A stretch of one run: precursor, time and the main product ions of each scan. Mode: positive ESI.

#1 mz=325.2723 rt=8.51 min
```text
97.0648 (97)
100.1168 (34)
146.0094 (79)
155.1209 (152)
158.9660 (138)
192.1582 (62)
262.8981 (125)
266.1659 (97)
269.2763 (116)
280.9120 (131)
300.8675 (152)
313.9970 (131)
322.1834 (79)
325.2705 (999)
```

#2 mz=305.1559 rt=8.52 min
```text
113.0583 (61)
173.1531 (72)
268.0357 (19)
272.9213 (57)
274.8174 (96)
281.8961 (110)
298.9038 (74)
303.1731 (136)
305.1570 (999)
```

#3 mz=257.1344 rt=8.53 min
```text
90.9749 (174)
133.0826 (403)
135.9680 (321)
197.0613 (349)
239.1439 (395)
257.1331 (999)
```

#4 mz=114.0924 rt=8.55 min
```text
95.0579 (179)
114.0933 (999)
```

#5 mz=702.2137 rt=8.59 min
```text
223.0616 (373)
224.0658 (139)
225.0424 (110)
267.0029 (110)
281.0478 (210)
285.0092 (231)
297.0844 (139)
298.0970 (91)
299.0602 (498)
300.0629 (94)
301.0609 (117)
303.0162 (81)
355.0704 (734)
356.0696 (203)
357.0633 (94)
359.0284 (238)
360.0252 (111)
361.0233 (155)
371.1023 (999)
372.1012 (284)
373.0992 (135)
429.0863 (265)
430.0848 (80)
445.1218 (344)
446.1182 (230)
447.1217 (111)
463.1318 (77)
700.2894 (84)
```

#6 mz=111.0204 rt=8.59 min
```text
110.0714 (393)
111.0551 (505)
111.0748 (250)
111.0929 (999)
```

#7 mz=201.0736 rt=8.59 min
```text
126.0872 (97)
134.0418 (138)
140.9498 (116)
165.0698 (102)
177.9824 (141)
201.0747 (999)
```

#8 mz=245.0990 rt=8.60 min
```text
80.9495 (217)
81.0715 (288)
124.0869 (168)
179.9809 (102)
194.1181 (181)
202.9717 (358)
245.1007 (999)
```

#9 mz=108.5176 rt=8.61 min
```text
97.1675 (999)
```

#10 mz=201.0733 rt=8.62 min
```text
143.9865 (48)
201.0704 (999)
```

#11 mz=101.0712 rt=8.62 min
```text
82.9398 (209)
101.0708 (999)
```

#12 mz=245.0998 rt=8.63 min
```text
139.9959 (75)
227.1861 (61)
243.0143 (70)
245.0978 (999)
```

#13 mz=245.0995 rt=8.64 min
```text
117.9556 (111)
160.9373 (172)
163.9757 (135)
184.9866 (119)
220.0047 (114)
245.0998 (999)
```

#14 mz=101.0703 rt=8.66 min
```text
101.0721 (999)
```

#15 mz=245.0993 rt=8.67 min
```text
124.0862 (81)
132.9620 (100)
146.9125 (147)
165.1152 (127)
184.9809 (124)
187.1092 (92)
189.1098 (80)
203.0681 (28)
245.0996 (999)
```

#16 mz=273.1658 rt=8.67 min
```text
98.9772 (100)
169.0946 (88)
273.1667 (999)
```

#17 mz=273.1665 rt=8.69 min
```text
106.0834 (647)
134.9917 (866)
175.0319 (999)
217.1060 (647)
```

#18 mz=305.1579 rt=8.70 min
```text
90.9770 (31)
107.0735 (7)
184.8797 (53)
186.8880 (38)
193.0813 (13)
212.2276 (19)
212.8812 (19)
224.0490 (11)
238.9159 (25)
245.8806 (40)
260.1693 (32)
261.8997 (45)
262.9388 (55)
263.8964 (26)
279.9011 (53)
280.8991 (29)
281.9012 (35)
289.2645 (73)
295.1969 (44)
303.1565 (41)
305.1578 (999)
```

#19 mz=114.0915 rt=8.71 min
```text
114.0925 (999)
114.1720 (90)
```

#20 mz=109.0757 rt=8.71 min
```text
98.5132 (999)
109.0759 (704)
```

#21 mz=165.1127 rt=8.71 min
```text
123.0418 (645)
124.0864 (999)
165.1106 (576)
```

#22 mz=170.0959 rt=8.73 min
```text
93.9951 (95)
109.9276 (260)
142.1296 (263)
170.0963 (999)
```

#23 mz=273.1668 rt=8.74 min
```text
217.0974 (63)
249.1480 (42)
257.1329 (103)
273.1684 (999)
```

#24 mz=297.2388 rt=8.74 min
```text
102.0778 (93)
158.9603 (386)
184.8860 (236)
186.2191 (203)
211.1319 (160)
253.1864 (210)
256.9471 (219)
295.1866 (124)
297.2414 (999)
```

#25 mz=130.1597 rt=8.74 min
```text
115.9642 (188)
130.1575 (999)
```

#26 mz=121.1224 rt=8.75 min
```text
76.9323 (361)
79.0748 (999)
92.9697 (379)
103.1063 (357)
110.9582 (357)
115.9649 (805)
121.1202 (669)
```

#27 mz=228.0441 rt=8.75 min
```text
85.0645 (150)
90.9775 (107)
133.0984 (90)
147.0738 (85)
158.9644 (63)
164.9682 (69)
173.0805 (75)
174.1067 (21)
175.1448 (121)
197.0736 (22)
228.0439 (999)
```

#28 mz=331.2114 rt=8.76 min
```text
91.0558 (142)
193.9931 (216)
201.0529 (194)
240.8646 (114)
242.1367 (40)
272.9865 (86)
284.8104 (102)
298.9524 (118)
313.1754 (112)
329.1551 (162)
329.2274 (418)
331.2116 (999)
```

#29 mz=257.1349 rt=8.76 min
```text
90.9754 (225)
96.9368 (239)
133.1006 (165)
181.0861 (255)
216.1101 (135)
233.9034 (266)
234.0417 (176)
239.1452 (999)
255.2445 (91)
257.1334 (483)
```

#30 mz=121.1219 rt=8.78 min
```text
79.0689 (590)
100.0141 (590)
103.1115 (388)
116.0025 (539)
121.1217 (999)
```

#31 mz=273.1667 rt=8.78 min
```text
139.1285 (104)
206.8936 (74)
237.1762 (76)
243.1375 (100)
254.2056 (68)
256.1428 (22)
271.1412 (67)
271.1878 (221)
273.1684 (999)
```

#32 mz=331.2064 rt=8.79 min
```text
129.0681 (31)
240.2611 (127)
261.0879 (81)
302.8233 (74)
329.1642 (91)
329.1985 (209)
329.2508 (140)
329.2951 (163)
331.2094 (999)
```

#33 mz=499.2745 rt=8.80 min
```text
158.9643 (69)
190.9724 (44)
235.2063 (38)
282.8009 (52)
303.8339 (40)
319.2140 (7)
330.2409 (36)
333.1898 (61)
352.7885 (32)
366.9681 (68)
422.2347 (47)
437.2599 (36)
453.8995 (38)
460.1737 (47)
463.7202 (60)
473.4439 (22)
479.1375 (37)
481.3885 (57)
493.0856 (34)
494.6842 (30)
495.5649 (17)
497.3792 (233)
497.4457 (42)
499.2768 (999)
```

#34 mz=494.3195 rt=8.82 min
```text
133.0862 (240)
161.1270 (271)
190.1637 (234)
242.9918 (146)
253.0417 (491)
271.0500 (91)
309.1023 (542)
323.8111 (211)
338.7938 (117)
365.1703 (999)
366.1675 (571)
367.1587 (171)
383.1778 (54)
393.7995 (214)
407.2436 (148)
421.1866 (148)
421.2335 (337)
454.0074 (137)
455.3404 (265)
475.3887 (114)
475.4342 (317)
477.3030 (959)
478.2987 (668)
479.3963 (54)
```

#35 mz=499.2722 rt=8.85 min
```text
127.1146 (198)
134.0288 (80)
165.1599 (244)
252.8740 (258)
253.1112 (49)
284.8141 (36)
334.0185 (228)
360.1320 (189)
365.1157 (217)
382.8136 (200)
386.3633 (220)
391.0523 (217)
415.3143 (145)
423.8255 (167)
439.2772 (123)
459.3288 (181)
474.1791 (266)
479.3893 (123)
497.3819 (217)
497.5256 (228)
499.2709 (999)
```

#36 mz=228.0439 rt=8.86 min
```text
90.9787 (108)
91.0619 (48)
97.0999 (139)
113.0301 (72)
137.0924 (75)
158.9673 (290)
171.1378 (124)
182.0927 (98)
189.1054 (128)
211.1650 (136)
228.0453 (999)
```

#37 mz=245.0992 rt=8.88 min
```text
125.0734 (64)
142.9304 (37)
148.9583 (74)
179.9769 (55)
184.9826 (21)
202.9989 (86)
226.1735 (55)
245.1008 (999)
```

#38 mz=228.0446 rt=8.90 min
```text
158.9724 (59)
187.1110 (69)
226.2008 (79)
228.0435 (999)
```

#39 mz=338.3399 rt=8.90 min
```text
80.9472 (213)
108.0876 (275)
111.1192 (240)
135.1160 (267)
152.9763 (302)
173.0826 (194)
185.8863 (350)
202.1086 (172)
202.8624 (224)
205.0537 (46)
237.1447 (224)
278.1868 (272)
304.2577 (164)
304.2988 (250)
313.1732 (118)
319.2747 (135)
321.3110 (331)
322.3195 (113)
336.3360 (194)
338.3437 (999)
```

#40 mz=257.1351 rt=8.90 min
```text
120.9860 (70)
229.1122 (137)
235.8781 (102)
238.0832 (147)
239.1479 (233)
257.1355 (999)
```

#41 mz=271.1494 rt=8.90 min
```text
103.9271 (23)
109.1094 (23)
115.9641 (56)
140.1467 (120)
190.1027 (129)
203.0995 (84)
211.1855 (66)
215.1257 (91)
230.1373 (70)
269.1615 (43)
269.2082 (93)
271.1505 (999)
```

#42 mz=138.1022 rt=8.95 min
```text
98.0593 (391)
119.0617 (382)
121.0398 (408)
121.0848 (413)
133.9614 (330)
138.1045 (999)
```

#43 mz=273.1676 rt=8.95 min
```text
90.0590 (166)
118.9734 (173)
139.1371 (110)
230.1134 (103)
236.9214 (97)
256.1596 (146)
257.2106 (105)
265.0333 (169)
273.1651 (999)
```

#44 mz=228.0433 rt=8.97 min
```text
90.9757 (94)
95.0851 (83)
97.0685 (136)
109.1018 (170)
126.0342 (109)
130.1553 (73)
161.9661 (106)
163.9645 (349)
181.9815 (89)
204.9857 (93)
207.1116 (103)
209.2482 (26)
228.0440 (999)
```

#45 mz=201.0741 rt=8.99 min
```text
161.1083 (311)
176.9923 (413)
201.0718 (999)
```

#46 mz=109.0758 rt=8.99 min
```text
108.0811 (151)
108.1056 (224)
109.0496 (149)
109.0783 (999)
```

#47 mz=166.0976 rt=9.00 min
```text
124.0865 (458)
166.0998 (999)
```

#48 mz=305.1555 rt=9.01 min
```text
90.9751 (13)
113.0583 (37)
147.8802 (20)
213.0430 (37)
220.8716 (28)
237.9225 (41)
240.1406 (35)
281.9085 (57)
303.1488 (73)
303.2423 (6)
305.1557 (999)
```

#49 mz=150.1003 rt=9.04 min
```text
108.0706 (174)
115.9614 (337)
116.9750 (195)
150.1013 (999)
```

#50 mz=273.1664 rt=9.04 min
```text
89.0612 (139)
90.9762 (145)
214.0853 (81)
229.1023 (73)
233.0827 (100)
245.9292 (141)
251.0667 (31)
255.1651 (155)
270.7710 (67)
271.1406 (112)
273.1668 (999)
```

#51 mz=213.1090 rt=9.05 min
```text
133.9332 (203)
171.0733 (175)
213.1084 (999)
```

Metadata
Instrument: maXis
Run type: blank
Method: C18 reverse phase, ESI positive, maXis
Title: Shiseido skin samples
Tags: skin, beauty products
